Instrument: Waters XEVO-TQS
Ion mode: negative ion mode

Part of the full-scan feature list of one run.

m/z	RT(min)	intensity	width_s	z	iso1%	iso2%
232.763	16.71	1.7e7	58	-	-	-
232.699	16.71	1.6e7	61	-	-	-
232.635	16.71	1.6e7	42	-	-	-
233.084	16.71	1.4e7	61	-	-	-
233.212	16.71	1.1e7	53	-	-	-
292.746	16.71	1.0e7	171	-	-	-
232.379	16.71	6.8e6	71	-	-	-
217.079	16.71	5.7e6	50	-	-	-
314.894	16.71	5.1e6	58	-	-	-
216.823	16.71	4.7e6	129	-	-	-
232.828	16.75	1.6e7	71	-	-	-
256.897	16.75	1.1e7	97	-	-	-
257.089	16.75	9.8e6	95	-	-	-
293.002	16.75	9.7e6	274	-	-	-
314.958	16.75	8.4e6	29	-	-	-
235.004	16.75	4.6e6	55	-	-	-
233.148	16.79	1.3e7	69	-	-	-
256.385	16.79	8.5e6	119	-	-	-
257.281	16.79	5.6e6	166	-	-	-
292.490	16.79	5.1e6	90	-	-	-
338.771	16.84	8.8e6	250	-	-	-
338.579	16.84	6.7e6	174	-	-	-
339.475	16.84	6.0e6	345	-	-	-
280.903	16.84	4.8e6	240	-	-	-
339.219	16.88	9.7e6	269	-	-	-
338.963	16.88	9.0e6	290	-	-	-
337.107	16.88	4.9e6	53	-	-	-
338.643	16.93	7.1e6	282	-	-	-
277.190	16.93	4.7e6	11	-	-	-
216.631	16.93	4.7e6	37	-	-	-
283.336	16.97	1.6e7	274	-	-	-
282.695	16.97	9.3e6	292	-	-	-
234.876	16.97	4.6e6	121	-	-	-
283.143	17.01	1.7e7	253	-	-	-
274.886	17.01	5.5e6	182	-	-	-
282.887	17.06	1.5e7	287	-	-	-
339.347	17.06	8.8e6	69	-	-	-
324.560	17.06	7.0e6	42	-	-	-
281.287	17.10	5.0e6	163	-	-	-
257.218	17.19	8.6e6	84	-	-	-
234.940	17.19	6.3e6	50	-	-	-
283.528	17.23	1.1e7	219	-	-	-
198.963	17.23	5.2e6	406	-	-	-
338.835	17.28	9.6e6	371	-	-	-
283.656	17.28	7.6e6	18	-	-	-
282.631	17.28	6.7e6	306	-	-	-
254.593	17.28	5.8e6	174	-	-	-
254.785	17.32	1.6e7	329	-	-	-
281.223	17.32	5.1e6	295	-	-	-
311.374	17.41	1.0e7	353	-	-	-
265.283	17.41	5.4e6	184	-	-	-
281.095	17.45	5.9e6	192	-	-	-
227.130	17.45	5.8e6	287	-	-	-
220.856	17.45	5.2e6	111	-	-	-
254.657	17.50	1.0e7	279	-	-	-
280.967	17.50	5.6e6	190	-	-	-
198.835	17.50	5.1e6	229	-	-	-
151.205	17.50	4.9e6	24	-	-	-
339.027	17.54	1.1e7	348	-	-	-
293.514	17.54	4.9e6	105	-	-	-
293.450	17.58	5.3e6	163	-	-	-
297.291	17.63	5.2e6	274	-	-	-
265.347	17.63	4.7e6	348	-	-	-
234.748	17.67	5.5e6	24	-	-	-
150.885	17.67	4.8e6	250	-	-	-
185.327	17.67	4.8e6	40	-	-	-
339.283	17.72	8.8e6	374	-	-	-
170.859	17.72	7.0e6	253	-	-	-
269.252	17.72	4.8e6	37	-	-	-
257.346	17.72	4.5e6	92	-	-	-
282.951	17.76	1.6e7	298	-	-	-
254.913	17.80	1.7e7	316	-	-	-
283.464	17.80	1.2e7	298	-	-	-
227.322	17.80	5.0e6	40	-	-	-
179.309	17.85	8.4e6	177	-	-	-
227.258	17.85	6.1e6	350	-	-	-
227.386	17.85	5.1e6	319	-	-	-
151.077	17.85	5.0e6	148	-	-	-
254.849	17.89	1.5e7	329	-	-	-
184.815	17.89	6.0e6	213	-	-	-
275.014	17.94	5.3e6	285	-	-	-
296.715	17.94	5.0e6	158	-	-	-
76.941	17.94	5.0e6	116	-	-	-
142.883	17.98	5.7e6	234	-	-	-
137.825	17.98	5.1e6	277	-	-	-
254.721	18.02	1.4e7	279	-	-	-
296.971	18.02	5.9e6	300	-	-	-
310.798	18.07	9.5e6	371	-	-	-
171.115	18.07	7.5e6	82	-	-	-
256.129	18.11	5.6e6	177	-	-	-
199.091	18.20	5.6e6	398	-	-	-
179.373	18.20	5.4e6	208	-	-	-
178.797	18.24	1.1e7	282	-	-	-
156.967	18.24	8.5e6	271	-	-	-
339.155	18.29	1.2e7	266	-	-	-
199.219	18.29	5.9e6	177	-	-	-
268.740	18.33	5.2e6	145	-	-	-
142.947	18.33	5.1e6	274	-	-	-
255.361	18.37	1.5e7	287	-	-	-
255.489	18.37	1.2e7	300	-	-	-
156.647	18.37	6.5e6	269	-	-	-
178.605	18.42	7.7e6	195	-	-	-
325.072	18.46	1.3e7	329	-	-	-
311.118	18.46	1.1e7	379	-	-	-
274.694	18.46	6.2e6	335	-	-	-
297.163	18.46	5.9e6	206	-	-	-
266.500	18.46	4.9e6	18	-	-	-
283.015	18.51	1.7e7	295	-	-	-
168.810	18.51	6.2e6	292	-	-	-
227.002	18.51	5.1e6	390	-	-	-
255.233	18.55	1.9e7	316	-	-	-
283.400	18.55	1.5e7	292	-	-	-
325.329	18.55	1.1e7	345	-	-	-
143.075	18.55	7.2e6	227	-	-	-
185.135	18.55	5.9e6	171	-	-	-
150.821	18.55	5.6e6	116	-	-	-
256.193	18.55	5.2e6	116	-	-	-
142.819	18.55	5.0e6	271	-	-	-
241.982	18.55	4.6e6	29	-	-	-
221.177	18.55	4.6e6	108	-	-	-
255.297	18.59	1.6e7	308	-	-	-
324.880	18.59	1.2e7	329	-	-	-
133.728	18.59	1.0e7	111	-	-	-
156.775	18.59	7.8e6	282	-	-	-
151.141	18.59	4.9e6	113	-	-	-
142.755	18.59	4.8e6	266	-	-	-
255.105	18.64	2.0e7	343	-	-	-
157.031	18.64	9.3e6	311	-	-	-
293.066	18.64	9.1e6	327	-	-	-
296.843	18.64	6.3e6	271	-	-	-
184.879	18.64	5.5e6	369	-	-	-
185.007	18.68	5.8e6	316	-	-	-
281.159	18.68	5.7e6	242	-	-	-
133.536	18.68	5.3e6	84	-	-	-
156.583	18.68	4.8e6	211	-	-	-
283.079	18.73	1.7e7	256	-	-	-
134.112	18.73	1.3e7	121	-	-	-
133.920	18.73	1.2e7	126	-	-	-
324.816	18.73	1.2e7	377	-	-	-
310.990	18.73	1.1e7	350	-	-	-
178.861	18.73	1.1e7	306	-	-	-
133.792	18.73	1.0e7	134	-	-	-
310.670	18.73	9.6e6	198	-	-	-
156.839	18.73	7.8e6	206	-	-	-
170.987	18.73	7.4e6	285	-	-	-
226.810	18.73	5.2e6	208	-	-	-
297.099	18.73	5.1e6	379	-	-	-
133.984	18.77	1.3e7	132	-	-	-
310.926	18.77	1.0e7	350	-	-	-
119.259	18.77	4.7e6	92	-	-	-
134.176	18.81	1.3e7	121	-	-	-
133.664	18.81	9.9e6	92	-	-	-
134.304	18.81	8.3e6	116	-	-	-
133.600	18.81	7.7e6	97	-	-	-
170.731	18.81	6.3e6	295	-	-	-
311.502	18.81	6.2e6	271	-	-	-
170.667	18.81	5.4e6	329	-	-	-
339.411	18.86	7.2e6	324	-	-	-
184.943	18.86	6.1e6	153	-	-	-
275.206	18.86	5.5e6	108	-	-	-
150.693	18.86	4.8e6	148	-	-	-
324.752	18.90	1.2e7	316	-	-	-
178.925	18.90	1.0e7	321	-	-	-
134.368	18.90	6.9e6	116	-	-	-
226.938	18.90	6.4e6	303	-	-	-
199.027	18.90	6.2e6	111	-	-	-
269.188	18.90	5.3e6	493	-	-	-
275.142	18.95	6.2e6	245	-	-	-
284.104	18.95	5.7e6	137	-	-	-
275.078	18.95	5.6e6	195	-	-	-
143.011	18.95	5.6e6	327	-	-	-
277.062	18.95	5.1e6	379	-	-	-
185.263	18.95	4.7e6	248	-	-	-
254.977	18.99	1.9e7	290	-	-	-
255.169	18.99	1.9e7	327	-	-	-
171.051	18.99	9.8e6	95	-	-	-
179.117	18.99	9.6e6	314	-	-	-
268.996	18.99	5.8e6	316	-	-	-
281.031	18.99	5.6e6	92	-	-	-
276.678	18.99	4.6e6	111	-	-	-
179.245	19.03	1.0e7	298	-	-	-
156.711	19.03	6.8e6	269	-	-	-
178.541	19.03	6.4e6	258	-	-	-
196.530	19.03	4.7e6	55	-	-	-
282.823	19.08	1.5e7	253	-	-	-
282.759	19.08	1.3e7	290	-	-	-
134.240	19.08	1.2e7	137	-	-	-
179.053	19.08	1.1e7	345	-	-	-
293.194	19.08	8.9e6	308	-	-	-
171.307	19.08	6.5e6	174	-	-	-
150.949	19.08	6.4e6	87	-	-	-
171.243	19.08	6.4e6	256	-	-	-
276.934	19.08	5.9e6	95	-	-	-
283.208	19.12	1.7e7	292	-	-	-
283.272	19.12	1.7e7	248	-	-	-
240.765	19.12	9.3e6	42	-	-	-
311.438	19.12	8.1e6	153	-	-	-
297.035	19.12	6.3e6	327	-	-	-
225.018	19.12	5.0e6	58	-	-	-
293.258	19.16	1.1e7	55	-	-	-
